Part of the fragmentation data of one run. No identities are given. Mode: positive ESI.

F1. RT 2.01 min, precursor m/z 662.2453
82.9330(62), 128.0717(60), 137.0233(73), 143.9507(62), 150.9982(65), 155.0340(163), 167.0340(251), 270.8771(93), 325.8307(63), 396.1816(124), 461.5332(72), 469.3552(69), 618.2531(826), 662.2462(999).

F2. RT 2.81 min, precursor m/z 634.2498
116.0708(33), 161.0601(34), 276.1232(999), 472.1289(23), 472.1972(422), 634.2496(154).

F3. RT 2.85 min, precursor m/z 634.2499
161.0599(22), 270.9462(21), 276.1233(999), 472.1968(423), 634.2482(138).

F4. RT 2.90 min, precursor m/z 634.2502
82.9298(23), 161.0602(33), 270.9466(30), 276.1232(999), 390.6990(28), 472.1976(474), 634.2470(142).

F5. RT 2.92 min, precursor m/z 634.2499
116.0710(29), 161.0597(32), 276.1233(999), 472.1972(444), 634.2502(147).

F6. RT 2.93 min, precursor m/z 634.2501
116.0710(22), 161.0598(44), 276.1233(999), 472.1972(421), 634.2499(123).

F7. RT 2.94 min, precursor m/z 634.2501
116.0712(21), 161.0598(37), 276.1232(999), 472.1971(401), 634.2498(141).

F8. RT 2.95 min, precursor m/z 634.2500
116.0709(24), 161.0599(33), 276.1233(999), 472.1971(423), 634.2501(139).

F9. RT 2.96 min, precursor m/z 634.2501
116.0710(24), 161.0604(38), 276.1233(999), 472.1972(393), 634.2499(162).

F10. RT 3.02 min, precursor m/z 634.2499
161.0601(30), 276.1232(999), 472.1970(294), 634.2499(125).

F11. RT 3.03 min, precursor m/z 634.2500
161.0599(31), 276.1232(999), 472.1969(347), 634.2496(125).

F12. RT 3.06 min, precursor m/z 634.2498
116.0707(24), 161.0597(32), 276.1231(999), 472.1969(440), 634.2499(146).

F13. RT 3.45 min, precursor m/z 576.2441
184.0961(52), 352.1539(60), 355.0518(33), 371.1204(32), 396.1810(187), 441.2039(36), 462.2112(41), 576.2446(999).

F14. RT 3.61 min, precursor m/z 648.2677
167.0702(125), 276.1232(999), 306.1329(20), 440.7803(21), 486.2124(966).

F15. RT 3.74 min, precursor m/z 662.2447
58.8913(33), 82.9212(31), 300.1257(60), 396.1802(205), 426.9503(47), 503.0321(41), 618.2543(731), 662.2443(999).

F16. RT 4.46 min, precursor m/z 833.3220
111.9437(45), 189.0526(133), 352.1114(72), 444.1748(88), 561.5712(65), 589.5170(51), 606.2286(167), 671.2689(207), 744.4755(56), 833.3218(999).

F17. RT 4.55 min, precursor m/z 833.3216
137.9966(18), 145.9846(19), 164.0665(18), 189.0520(112), 190.0601(23), 352.1133(78), 380.7297(20), 444.1761(121), 445.1844(29), 457.1810(36), 476.4215(23), 519.1212(25), 591.1987(32), 606.2301(177), 671.2684(287), 833.3208(999).

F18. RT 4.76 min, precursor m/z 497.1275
233.1187(20), 269.1499(19), 329.0851(59), 335.1826(26), 403.1006(275), 421.1147(28), 429.0784(91), 447.0905(173), 465.1008(938), 497.1277(999).

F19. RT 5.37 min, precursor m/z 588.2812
162.0831(9), 170.0812(12), 183.1169(35), 200.0918(448), 202.1076(125), 211.1116(16), 250.0367(10), 300.1121(17), 300.1442(170), 521.3826(9), 527.8209(9), 528.2593(30), 588.2808(999).

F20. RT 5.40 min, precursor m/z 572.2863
50.9474(11), 61.9595(13), 73.9606(16), 184.0970(357), 186.1124(20), 269.7017(16), 284.1493(240), 317.2137(17), 512.2595(42), 572.2861(999).

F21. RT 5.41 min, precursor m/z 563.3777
82.9250(37), 177.0884(999), 193.1196(108), 207.0992(951), 223.1305(416), 234.0538(45), 253.1407(658), 283.1521(159), 319.2423(46), 329.1923(158), 369.2241(59).

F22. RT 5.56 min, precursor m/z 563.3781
59.0499(49), 105.0558(33), 119.0010(30), 177.0886(999), 193.1200(119), 207.0990(961), 223.1305(552), 253.1408(672), 265.8618(33), 283.1522(220), 329.1921(179), 519.3778(48).

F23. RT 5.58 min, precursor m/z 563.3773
101.9806(32), 167.0230(39), 177.0884(956), 193.1204(89), 193.1526(34), 207.0990(999), 223.1302(446), 253.1409(710), 283.1521(194), 297.1608(38), 329.1589(31), 329.1919(161), 369.2238(40), 376.3069(52), 519.3786(76), 527.2831(39).

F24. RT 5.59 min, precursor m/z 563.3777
74.0059(26), 167.0704(33), 177.0884(801), 193.1200(113), 207.0991(999), 223.1304(405), 253.1409(597), 270.9494(31), 278.1700(25), 283.1520(206), 326.1145(27), 329.1938(174), 369.2260(45), 406.2094(32), 519.3790(35).

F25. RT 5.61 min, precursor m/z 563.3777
81.9548(36), 82.9549(27), 91.0604(31), 167.0705(68), 177.0885(844), 188.0684(30), 193.1200(112), 207.0991(999), 223.1306(498), 253.1410(656), 283.1510(232), 308.6854(34), 329.1934(172), 369.2255(52), 376.3063(41), 519.3766(39).

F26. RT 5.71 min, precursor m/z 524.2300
138.0527(49), 190.0840(88), 236.0894(997), 251.1042(22), 269.1158(45), 349.1404(27), 352.2487(26), 464.2048(610), 524.2257(999).

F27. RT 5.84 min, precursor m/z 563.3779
59.0501(34), 68.0620(22), 110.8912(27), 122.0009(27), 131.1066(46), 139.9521(30), 164.2078(27), 174.0966(26), 177.0885(999), 193.1199(56), 202.9617(30), 207.0992(970), 223.1302(484), 230.1755(26), 251.1263(36), 253.1408(671), 283.1513(240), 299.1829(44), 329.1942(132), 369.2251(36), 455.3443(29).

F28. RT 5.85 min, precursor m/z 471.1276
169.0476(87), 223.0732(45), 225.0354(39), 243.0487(72), 245.0641(80), 245.1891(39), 287.0385(76), 289.0525(245), 302.1959(39), 314.2915(38), 385.1244(140), 427.1374(549), 471.1265(999).

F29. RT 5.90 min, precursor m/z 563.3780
74.1016(35), 80.0678(33), 131.1066(52), 177.0885(999), 193.1200(142), 195.0357(33), 207.0990(985), 223.1303(571), 251.1229(49), 253.1159(54), 253.1409(825), 283.1506(297), 299.1825(84), 329.1951(160), 369.2239(51), 511.6041(41).

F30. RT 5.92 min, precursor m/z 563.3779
82.9248(41), 103.9608(33), 125.0396(36), 127.1699(36), 128.8397(32), 130.0707(35), 131.1067(50), 177.0884(992), 193.1201(116), 207.0991(999), 223.1301(568), 253.1409(861), 270.9921(53), 283.1509(263), 299.1815(68), 329.1927(140), 369.2256(105).

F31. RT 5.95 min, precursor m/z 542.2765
99.0684(116), 141.0785(62), 157.0735(391), 167.0935(54), 170.0815(74), 173.0123(70), 184.0970(999), 185.1050(284), 186.1129(499), 191.1069(501), 201.0078(100), 219.0183(113), 364.3317(57), 415.1051(58), 417.2911(52), 463.2583(57), 511.2091(52), 542.2752(370).

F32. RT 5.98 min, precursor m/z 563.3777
82.9448(38), 153.1458(34), 177.0885(986), 193.1197(95), 207.0992(999), 223.1304(504), 253.1409(790), 270.9676(46), 283.1508(226), 329.1949(106), 551.1224(44).

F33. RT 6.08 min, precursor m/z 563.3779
105.0541(45), 177.0883(962), 193.1190(85), 207.0990(999), 223.1305(596), 253.1409(787), 262.2120(54), 283.1508(250), 329.1928(79), 343.0988(72), 369.2278(57).

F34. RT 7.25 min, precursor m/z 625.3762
180.1751(151), 188.0715(53), 215.0818(29), 236.1649(30), 367.2383(999), 625.3749(168).

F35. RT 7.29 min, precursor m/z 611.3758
73.9550(31), 115.1007(34), 169.0808(27), 347.1805(176), 356.0709(34), 433.2551(172), 465.2797(66), 493.2747(282), 579.3506(53), 611.3738(999).

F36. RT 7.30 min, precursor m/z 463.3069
163.0728(78), 177.0885(118), 207.0989(211), 239.1250(38), 253.1408(81), 269.1349(48), 271.0255(12), 276.2352(8), 283.1509(50), 287.0553(31), 315.1784(18), 329.1949(14), 333.6629(23), 333.7219(9), 420.8221(9), 455.7955(11), 463.3032(999).

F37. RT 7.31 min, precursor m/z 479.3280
54.0008(53), 127.0390(66), 152.1435(140), 163.0727(59), 165.9895(55), 188.0707(196), 210.1500(166), 243.2119(69), 260.2367(166), 275.2369(142), 292.2628(120), 303.0502(773), 307.2835(217), 318.2432(147), 333.6763(216), 339.2064(217), 420.8223(77), 447.2993(291), 451.0712(71), 479.3274(999).

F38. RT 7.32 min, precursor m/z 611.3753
244.0499(19), 292.1461(18), 302.8677(17), 347.1810(211), 371.1679(30), 433.2536(181), 458.5336(23), 465.2780(69), 493.2762(296), 579.3496(70), 611.3741(999).

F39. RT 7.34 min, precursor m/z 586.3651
59.9960(21), 69.9436(21), 95.9355(24), 180.1749(180), 188.0711(56), 215.0809(95), 328.2275(106), 367.2386(999), 484.4682(28), 586.3635(581).

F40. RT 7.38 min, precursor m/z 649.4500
59.0500(40), 131.1069(70), 177.0884(966), 193.1199(347), 207.0990(533), 223.1303(999), 249.7261(24), 253.1407(636), 269.1725(91), 283.1513(48), 299.1819(112), 369.2239(41), 540.9919(21).

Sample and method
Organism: Liatris spicata
MS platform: Orbitrap Fusion
Study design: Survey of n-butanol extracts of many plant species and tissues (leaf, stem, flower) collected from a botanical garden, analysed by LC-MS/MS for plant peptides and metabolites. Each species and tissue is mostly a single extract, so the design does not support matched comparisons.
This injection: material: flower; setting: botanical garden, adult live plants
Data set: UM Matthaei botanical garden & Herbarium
